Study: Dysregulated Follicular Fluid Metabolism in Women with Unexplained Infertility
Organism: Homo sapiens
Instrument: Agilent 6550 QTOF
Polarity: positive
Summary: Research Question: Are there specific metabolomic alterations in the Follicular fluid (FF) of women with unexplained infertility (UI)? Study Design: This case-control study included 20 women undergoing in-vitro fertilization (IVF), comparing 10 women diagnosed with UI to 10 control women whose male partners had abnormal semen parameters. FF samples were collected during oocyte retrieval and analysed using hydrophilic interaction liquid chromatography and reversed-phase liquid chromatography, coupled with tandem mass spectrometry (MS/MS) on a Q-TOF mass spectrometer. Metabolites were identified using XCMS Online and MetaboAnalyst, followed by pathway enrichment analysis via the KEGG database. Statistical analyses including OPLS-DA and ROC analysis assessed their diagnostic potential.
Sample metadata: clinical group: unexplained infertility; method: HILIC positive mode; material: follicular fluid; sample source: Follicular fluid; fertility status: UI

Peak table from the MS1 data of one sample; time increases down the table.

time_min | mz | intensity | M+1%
0.41 | 323.2102 | 1.2e3 | -
0.41 | 408.2597 | 1.1e3 | -
0.50 | 365.1896 | 1.3e3 | -
0.50 | 207.1197 | 1.1e3 | -
0.50 | 493.2777 | 1.1e3 | -
0.57 | 213.1670 | 1.1e3 | -
0.57 | 253.1637 | 1.1e3 | -
0.57 | 296.1662 | 1.1e3 | -
0.57 | 144.0785 | 8.6e2 | -
0.58 | 339.2024 | 1.7e3 | -
0.58 | 255.2266 | 1.5e3 | -
0.60 | 236.9936 | 1.0e3 | -
0.62 | 113.0693 | 1.0e3 | -
0.62 | 330.1454 | 1.0e3 | -
0.69 | 740.4538 | 1.1e3 | -
0.69 | 528.8430 | 1.1e3 | -
0.69 | 406.3257 | 1.0e3 | -
0.69 | 152.0708 | 1.0e3 | -
0.69 | 160.1787 | 9.9e2 | -
0.75 | 208.8886 | 1.1e3 | -
0.78 | 160.1316 | 1.1e3 | -
0.78 | 200.1842 | 1.0e3 | -
0.82 | 309.1457 | 1.6e3 | -
1.01 | 256.2967 | 7.6e3 | -
1.06 | 419.2724 | 9.5e3 | -
1.06 | 732.5429 | 9.4e3 | -
1.06 | 457.3454 | 8.3e3 | -
1.06 | 399.3049 | 8.1e3 | -
1.06 | 561.3897 | 7.9e3 | -
1.06 | 250.1754 | 7.9e3 | -
1.06 | 672.5195 | 7.8e3 | -
1.06 | 596.3703 | 7.6e3 | -
1.06 | 702.5291 | 7.4e3 | -
1.06 | 452.3900 | 7.2e3 | -
1.06 | 576.4052 | 6.8e3 | -
1.06 | 413.3197 | 6.8e3 | -
1.06 | 313.2312 | 5.8e3 | -
1.06 | 746.5571 | 5.1e3 | -
1.06 | 337.2315 | 4.4e3 | -
1.10 | 214.2505 | 7.3e3 | -
1.14 | 515.3074 | 7.2e3 | -
1.14 | 652.4057 | 7.1e3 | -
1.14 | 138.1261 | 5.8e3 | -
1.14 | 134.0943 | 5.5e3 | -
1.14 | 184.1676 | 5.4e3 | -
1.14 | 153.1370 | 5.2e3 | -
1.14 | 525.2846 | 4.6e3 | -
1.19 | 345.1511 | 9.4e3 | -
1.19 | 319.1678 | 8.5e3 | -
1.19 | 370.4114 | 8.0e3 | -
1.19 | 106.0849 | 7.7e3 | -
1.19 | 527.2884 | 7.6e3 | -
1.19 | 120.0430 | 7.4e3 | -
1.19 | 300.1996 | 6.8e3 | -
1.19 | 371.2256 | 6.4e3 | -
1.19 | 177.1355 | 5.7e3 | -
1.19 | 253.1619 | 5.4e3 | -
1.19 | 138.0534 | 5.4e3 | -
1.19 | 207.1465 | 5.1e3 | -
1.19 | 193.1333 | 4.5e3 | -
1.19 | 325.2270 | 4.2e3 | -
1.19 | 111.0899 | 4.0e3 | -
1.24 | 350.1719 | 9.3e3 | -
1.24 | 211.1895 | 9.2e3 | -
1.24 | 850.7761 | 8.8e3 | -
1.24 | 871.7065 | 8.2e3 | -
1.24 | 339.3698 | 8.1e3 | -
1.24 | 226.9496 | 7.3e3 | -
1.24 | 878.8001 | 7.2e3 | -
1.24 | 212.1850 | 7.0e3 | -
1.24 | 221.1674 | 6.9e3 | -
1.24 | 240.1776 | 6.7e3 | -
1.24 | 277.1033 | 6.5e3 | -
1.24 | 215.1232 | 6.3e3 | -
1.24 | 126.1261 | 5.9e3 | -
1.24 | 412.2561 | 5.9e3 | -
1.24 | 155.1163 | 5.6e3 | -
1.24 | 197.1354 | 5.2e3 | -
1.24 | 211.1521 | 4.3e3 | -
1.24 | 263.1019 | 4.2e3 | -
1.24 | 160.1100 | 4.2e3 | -
1.24 | 308.1620 | 3.8e3 | -
1.30 | 855.7320 | 8.0e3 | -
1.30 | 125.1056 | 6.3e3 | -
1.30 | 138.0904 | 5.3e3 | -
1.30 | 252.1610 | 4.3e3 | -
1.30 | 110.0594 | 3.4e3 | -
1.35 | 249.1550 | 9.2e3 | -
1.35 | 273.1854 | 7.8e3 | -
1.35 | 233.0769 | 7.0e3 | -
1.35 | 229.1387 | 5.1e3 | -
1.35 | 164.0815 | 4.2e3 | -
1.35 | 124.1106 | 2.9e3 | -
1.41 | 186.0541 | 8.1e3 | -
1.41 | 168.1368 | 3.6e3 | -
1.41 | 611.3588 | 3.4e3 | -
1.41 | 249.2232 | 3.1e3 | -
1.41 | 633.3437 | 3.0e3 | -
1.41 | 200.1416 | 2.8e3 | -
1.41 | 538.3924 | 2.1e3 | -
1.41 | 179.0811 | 1.8e3 | -
1.48 | 160.1315 | 8.9e3 | -
1.48 | 250.0769 | 5.0e3 | -
1.48 | 175.0444 | 3.8e3 | -
1.48 | 191.0153 | 3.8e3 | -
1.48 | 169.0952 | 3.6e3 | -
1.48 | 441.2922 | 2.6e3 | -
1.48 | 301.2079 | 2.5e3 | -
1.48 | 378.3306 | 2.5e3 | -
1.48 | 196.8629 | 2.0e3 | -
1.48 | 143.0614 | 1.7e3 | -
1.54 | 146.1160 | 4.4e3 | -
1.54 | 201.1010 | 4.0e3 | -
1.54 | 257.0405 | 4.0e3 | -
1.54 | 186.2195 | 3.1e3 | -
1.54 | 150.1100 | 2.4e3 | -
1.54 | 141.1008 | 2.3e3 | -
1.54 | 707.4853 | 2.2e3 | -
1.54 | 127.0855 | 2.0e3 | -
1.54 | 178.1214 | 1.8e3 | -
1.54 | 109.0758 | 1.6e3 | -
1.54 | 608.5614 | 1.5e3 | -
1.61 | 108.0417 | 5.7e3 | -
1.61 | 287.0713 | 5.5e3 | -
1.61 | 200.0895 | 4.8e3 | -
1.61 | 169.0567 | 4.3e3 | -
1.61 | 123.0906 | 2.8e3 | -
1.61 | 268.1168 | 2.7e3 | -
1.61 | 174.1832 | 2.3e3 | -
1.61 | 169.1344 | 2.2e3 | -
1.61 | 198.8597 | 2.1e3 | -
1.61 | 182.0854 | 1.8e3 | -
1.61 | 419.2272 | 1.4e3 | -
1.69 | 323.1730 | 8.0e3 | 27
1.69 | 123.1151 | 7.1e3 | -
1.69 | 223.1030 | 6.3e3 | -
1.69 | 144.0642 | 3.3e3 | -
1.69 | 115.1224 | 2.6e3 | -
1.69 | 362.1702 | 2.2e3 | -
1.69 | 347.1214 | 2.1e3 | -
1.69 | 606.5642 | 2.1e3 | -
1.69 | 213.1324 | 1.4e3 | -
1.69 | 313.2326 | 1.2e3 | -
1.69 | 181.1325 | 1.0e3 | -
1.76 | 453.3388 | 7.2e3 | 29
1.76 | 333.1057 | 6.3e3 | -
1.76 | 167.0892 | 6.1e3 | -
1.76 | 113.1060 | 5.5e3 | -
1.76 | 276.0863 | 4.2e3 | -
1.76 | 119.0592 | 4.0e3 | -
1.76 | 195.1474 | 3.6e3 | -
1.76 | 432.6896 | 3.0e3 | -
1.76 | 462.2326 | 2.3e3 | -
1.76 | 255.6008 | 2.2e3 | -
1.76 | 402.1623 | 2.2e3 | -
1.76 | 332.1598 | 2.0e3 | -
1.76 | 490.6479 | 2.0e3 | -
1.76 | 203.1514 | 1.9e3 | -
1.76 | 407.1935 | 1.7e3 | -
1.76 | 331.1277 | 1.6e3 | -
1.76 | 204.0668 | 1.5e3 | -
1.76 | 428.6953 | 1.4e3 | -
1.76 | 365.2205 | 1.4e3 | -
1.76 | 589.2904 | 1.4e3 | -
1.76 | 121.0753 | 1.3e3 | -
1.76 | 268.1689 | 1.3e3 | -
1.76 | 536.1603 | 1.3e3 | -
1.76 | 772.5253 | 1.2e3 | -
1.76 | 213.1652 | 1.1e3 | -
1.83 | 294.9487 | 8.7e3 | -
1.83 | 168.0615 | 7.5e3 | -
1.83 | 112.0752 | 6.7e3 | -
1.83 | 560.5153 | 6.4e3 | 19
1.83 | 588.5468 | 5.3e3 | -
1.83 | 350.0789 | 4.8e3 | -
1.83 | 272.9667 | 3.8e3 | -
1.83 | 201.1578 | 3.7e3 | -
1.83 | 167.0773 | 3.2e3 | -
1.83 | 140.0675 | 3.2e3 | -
1.83 | 615.5745 | 2.8e3 | -
1.83 | 446.2365 | 2.7e3 | -
1.83 | 245.0975 | 2.5e3 | -
1.83 | 118.1211 | 2.5e3 | -
1.83 | 563.2492 | 2.4e3 | -
1.83 | 309.2351 | 2.2e3 | -
1.83 | 166.1206 | 2.1e3 | -
1.83 | 333.1809 | 2.0e3 | -
1.83 | 257.0978 | 1.9e3 | -
1.83 | 168.1106 | 1.9e3 | -
1.83 | 101.1060 | 1.9e3 | -
1.83 | 179.1178 | 1.9e3 | -
1.83 | 348.1532 | 1.8e3 | -
1.83 | 142.0945 | 1.6e3 | -
1.83 | 366.0522 | 1.5e3 | -
1.83 | 664.5222 | 1.5e3 | -
1.83 | 388.1468 | 1.5e3 | -
1.83 | 372.7345 | 1.5e3 | -
1.83 | 666.5194 | 1.4e3 | -
1.90 | 381.2517 | 3.2e3 | -
1.90 | 575.4868 | 2.9e3 | -
1.90 | 162.1106 | 2.4e3 | -
1.90 | 172.0927 | 2.3e3 | -
1.90 | 355.3650 | 1.9e3 | -
1.90 | 603.5181 | 1.8e3 | -
1.90 | 316.7731 | 1.8e3 | -
1.90 | 182.0885 | 1.7e3 | -
1.90 | 702.4077 | 1.5e3 | -
1.90 | 311.1236 | 1.5e3 | -
1.90 | 491.2967 | 1.4e3 | -
1.90 | 622.5380 | 1.4e3 | -
1.98 | 275.0911 | 5.4e3 | -
1.98 | 133.0750 | 4.4e3 | -
1.98 | 355.2783 | 3.5e3 | -
1.98 | 369.2940 | 3.1e3 | -
1.98 | 314.7764 | 3.0e3 | -
1.98 | 796.4131 | 2.6e3 | -
1.98 | 778.4424 | 1.9e3 | -
1.98 | 270.0503 | 1.4e3 | -
1.98 | 774.5230 | 1.0e3 | -
1.98 | 770.5291 | 1.0e3 | -
2.05 | 399.3043 | 4.6e3 | 25
2.05 | 430.6924 | 3.4e3 | -
2.05 | 413.3200 | 3.2e3 | -
2.05 | 457.3456 | 3.0e3 | -
2.05 | 531.3823 | 2.4e3 | -
2.05 | 473.3402 | 2.3e3 | -
2.05 | 619.4337 | 1.6e3 | -
2.05 | 448.6632 | 1.6e3 | -
2.05 | 777.4817 | 1.4e3 | -
2.05 | 794.4157 | 1.4e3 | -
2.05 | 506.6216 | 1.2e3 | -
2.05 | 812.3874 | 1.2e3 | -
2.05 | 272.7924 | 1.1e3 | -
2.05 | 408.9333 | 9.5e2 | -
2.13 | 798.4101 | 3.2e3 | -
2.13 | 429.3142 | 2.9e3 | 33
2.13 | 475.2541 | 2.5e3 | -
2.13 | 136.0602 | 2.4e3 | -
2.13 | 800.4073 | 2.3e3 | -
2.13 | 501.3723 | 2.2e3 | -
2.13 | 298.0943 | 2.2e3 | -
2.13 | 517.3656 | 1.9e3 | -
2.13 | 575.4078 | 1.7e3 | -
2.13 | 561.3906 | 1.4e3 | -
2.13 | 526.8467 | 1.4e3 | -
2.13 | 775.4846 | 1.3e3 | -
2.13 | 444.3331 | 1.3e3 | -
2.13 | 488.3572 | 1.2e3 | -
2.13 | 642.7622 | 1.1e3 | -
2.13 | 589.4190 | 1.1e3 | -
2.13 | 545.3982 | 1.1e3 | -
2.13 | 576.4082 | 1.0e3 | -
2.19 | 434.6869 | 1.5e3 | -
2.19 | 492.6453 | 1.3e3 | -
2.19 | 779.4781 | 1.2e3 | -
2.26 | 488.6504 | 1.6e3 | -
2.26 | 258.8153 | 1.3e3 | -
2.26 | 154.0955 | 1.1e3 | -
2.26 | 528.8442 | 1.0e3 | -
2.26 | 545.1676 | 8.9e2 | -
2.31 | 385.1750 | 2.5e3 | -
2.31 | 293.0168 | 1.8e3 | -
2.31 | 312.7795 | 1.7e3 | -
2.31 | 458.3469 | 1.2e3 | -
2.33 | 371.1593 | 7.0e3 | -
2.33 | 357.1439 | 6.5e3 | -
2.33 | 243.1812 | 2.5e3 | -
2.33 | 429.1177 | 2.2e3 | -
2.33 | 234.9641 | 1.9e3 | -
2.33 | 588.4053 | 1.5e3 | -
2.34 | 143.1161 | 5.7e3 | -
2.34 | 258.9991 | 2.3e3 | -
2.34 | 343.1280 | 1.4e3 | -
2.40 | 381.2025 | 2.2e3 | -
2.45 | 126.0906 | 7.3e3 | -
2.45 | 232.9829 | 1.5e3 | -
2.45 | 334.8840 | 1.3e3 | -
2.45 | 136.1108 | 1.2e3 | -
2.47 | 218.9677 | 5.5e3 | -
2.47 | 305.2998 | 1.1e3 | -
2.47 | 310.9227 | 1.0e3 | -
2.47 | 610.5593 | 7.6e2 | -
2.49 | 113.0696 | 2.0e3 | -
2.50 | 108.0794 | 5.7e3 | -
2.50 | 448.2420 | 4.6e3 | 41
2.50 | 204.1383 | 2.3e3 | -
2.50 | 830.5585 | 1.7e3 | -
2.50 | 222.0201 | 1.2e3 | -
2.50 | 256.2967 | 1.0e3 | -
2.50 | 788.4998 | 9.8e2 | -
2.54 | 319.0554 | 2.2e3 | -
2.54 | 282.1173 | 1.4e3 | -
2.54 | 703.5652 | 1.2e3 | -
2.54 | 767.5699 | 1.1e3 | -
2.54 | 202.1052 | 1.1e3 | -
2.54 | 812.3871 | 8.6e2 | -
2.54 | 790.5777 | 8.2e2 | -
2.61 | 834.5953 | 2.3e3 | 44
2.61 | 337.1391 | 1.7e3 | -
2.61 | 828.5445 | 1.7e3 | -
2.61 | 862.5030 | 1.5e3 | -
2.61 | 794.5983 | 1.2e3 | -
2.61 | 769.5754 | 1.2e3 | -
2.61 | 504.6247 | 1.0e3 | -
2.61 | 680.4901 | 9.8e2 | -
2.61 | 395.2251 | 9.7e2 | -
2.61 | 430.1883 | 9.5e2 | -
2.61 | 528.8426 | 9.4e2 | -
2.61 | 762.6055 | 9.1e2 | -
2.61 | 548.6071 | 8.6e2 | -
2.66 | 810.5929 | 7.9e3 | 49
2.66 | 806.5609 | 6.8e3 | 53
2.66 | 804.5443 | 5.8e3 | 46
2.66 | 808.5762 | 5.7e3 | 46
2.66 | 251.0322 | 5.4e3 | -
2.66 | 297.1449 | 3.6e3 | -
2.66 | 832.5765 | 2.8e3 | 54
2.66 | 707.4850 | 2.5e3 | -
2.66 | 283.1288 | 2.4e3 | -
2.66 | 423.2232 | 2.3e3 | -
2.66 | 204.0669 | 2.1e3 | -
2.66 | 212.0933 | 2.0e3 | -
2.66 | 568.4521 | 1.8e3 | -
2.66 | 246.1453 | 1.7e3 | -
2.66 | 112.0750 | 1.6e3 | -
2.66 | 354.1668 | 1.6e3 | -
2.66 | 361.2311 | 1.5e3 | -
2.66 | 459.2452 | 1.4e3 | -
2.66 | 117.0689 | 1.4e3 | -
2.66 | 446.6659 | 1.3e3 | -
2.66 | 814.3840 | 1.3e3 | -
2.66 | 240.1242 | 1.2e3 | -
2.66 | 836.6060 | 1.1e3 | -
2.66 | 402.1617 | 1.1e3 | -
2.66 | 682.4923 | 9.7e2 | -
2.66 | 265.0481 | 9.0e2 | -
2.66 | 890.5339 | 8.4e2 | -
2.66 | 740.4536 | 8.3e2 | -
2.71 | 263.1031 | 4.6e3 | -
2.71 | 540.4302 | 4.1e3 | 32
2.71 | 352.1864 | 3.5e3 | -
2.71 | 368.1814 | 1.8e3 | -
2.71 | 309.1458 | 1.6e3 | -
2.71 | 112.8945 | 1.6e3 | -
2.71 | 347.1213 | 1.3e3 | -
2.71 | 311.1604 | 1.3e3 | -
2.71 | 337.2306 | 1.3e3 | -
2.71 | 407.1937 | 1.2e3 | -
2.71 | 866.5300 | 1.2e3 | -
2.71 | 323.1737 | 1.2e3 | -
2.71 | 864.5117 | 1.2e3 | -
2.71 | 140.0670 | 1.1e3 | -
2.71 | 756.5467 | 1.1e3 | -
2.71 | 380.1856 | 1.1e3 | -
2.71 | 412.2550 | 1.0e3 | -
2.71 | 404.1449 | 1.0e3 | -
2.71 | 289.1216 | 9.8e2 | -
2.71 | 236.9939 | 8.8e2 | -
2.71 | 793.4552 | 8.8e2 | -
2.71 | 339.1922 | 8.8e2 | -
2.71 | 576.4056 | 8.7e2 | -
2.71 | 575.4874 | 8.2e2 | -
2.71 | 270.7946 | 7.2e2 | -
2.79 | 838.5033 | 2.3e3 | 52
2.79 | 142.0853 | 1.7e3 | -
2.79 | 283.1732 | 1.5e3 | -
2.79 | 576.3647 | 1.4e3 | -
2.79 | 157.0958 | 1.4e3 | -
2.79 | 335.2149 | 1.3e3 | -
2.79 | 181.1321 | 1.3e3 | -
2.79 | 126.0541 | 1.2e3 | -
2.79 | 214.2510 | 1.1e3 | -
2.79 | 816.3809 | 1.1e3 | -
2.79 | 193.1325 | 1.1e3 | -
2.79 | 766.5296 | 1.0e3 | -
2.79 | 263.0727 | 1.0e3 | -
2.79 | 295.1308 | 9.6e2 | -
2.79 | 770.5310 | 9.1e2 | -
2.79 | 301.1375 | 7.3e2 | -
2.85 | 172.0930 | 5.4e3 | -
2.85 | 255.0996 | 3.6e3 | 33
2.85 | 132.1003 | 2.6e3 | -
2.85 | 736.5363 | 2.5e3 | 53
2.85 | 192.1210 | 1.6e3 | -
2.85 | 142.0949 | 1.5e3 | -
2.85 | 257.1102 | 1.4e3 | -
2.85 | 732.5420 | 1.3e3 | -
2.85 | 288.2863 | 1.2e3 | -
2.85 | 396.1594 | 1.1e3 | -
2.85 | 429.1172 | 9.4e2 | -
2.85 | 309.0956 | 8.7e2 | -
2.85 | 228.2659 | 7.6e2 | -
2.90 | 151.0596 | 3.8e3 | -
2.90 | 699.4005 | 3.2e3 | 39
2.90 | 424.3582 | 1.9e3 | -
2.90 | 176.1241 | 9.9e2 | -
2.90 | 143.0804 | 8.8e2 | -
2.97 | 438.3748 | 2.8e3 | -
2.97 | 256.0982 | 1.3e3 | -
2.97 | 603.7057 | 7.0e2 | -
